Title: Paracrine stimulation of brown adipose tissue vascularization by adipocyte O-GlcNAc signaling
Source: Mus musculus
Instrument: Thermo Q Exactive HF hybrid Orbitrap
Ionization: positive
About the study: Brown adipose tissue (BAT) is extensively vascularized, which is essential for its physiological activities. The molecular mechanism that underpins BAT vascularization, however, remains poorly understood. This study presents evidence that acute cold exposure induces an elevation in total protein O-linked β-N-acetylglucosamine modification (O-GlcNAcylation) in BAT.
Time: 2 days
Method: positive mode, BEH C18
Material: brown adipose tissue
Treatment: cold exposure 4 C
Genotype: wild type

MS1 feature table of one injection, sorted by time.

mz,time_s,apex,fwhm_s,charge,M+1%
561.4882,588,9.7e5,2,-,-
89.3235,588,9.7e5,2,-,-
185.1539,588,9.2e5,3,-,-
93.5802,588,8.5e5,2,-,-
95.0698,588,8.4e5,2,-,-
367.2842,588,7.9e5,2,-,-
333.1715,588,7.6e5,4,-,-
89.3244,588,7.2e5,2,-,-
97.1013,588,7.0e5,5,-,-
199.1696,588,7.0e5,4,-,-
155.1068,588,7.0e5,4,-,-
135.1170,588,6.9e5,8,-,-
165.1276,588,6.6e5,3,-,-
93.5811,588,6.2e5,2,-,-
183.1381,588,6.2e5,3,-,-
171.1382,588,6.2e5,3,-,-
279.2317,588,6.2e5,5,-,-
478.3676,588,4.9e5,3,-,-
181.1589,588,4.7e5,4,-,-
129.0911,588,4.4e5,3,-,-
321.2427,588,3.8e5,4,-,-
239.2007,588,3.6e5,2,-,-
221.2266,588,3.6e5,5,-,-
332.2795,588,3.5e5,3,-,-
295.2630,588,3.5e5,3,-,-
105.0700,588,3.5e5,5,-,-
496.3402,588,3.3e5,3,-,-
211.1695,589,2.4e6,3,-,-
245.2265,589,2.4e6,3,1,19
193.1590,589,2.2e6,3,1,16
109.1013,589,1.8e6,4,-,-
226.1804,589,1.6e6,3,-,-
244.1908,589,1.6e6,3,-,-
95.0857,589,1.1e6,9,-,-
225.1851,589,1.1e6,3,-,-
197.1539,589,1.1e6,3,-,-
175.1484,589,1.1e6,3,-,-
111.1170,589,1.0e6,14,-,-
179.1433,589,9.2e5,3,-,-
207.1746,589,8.0e5,3,-,-
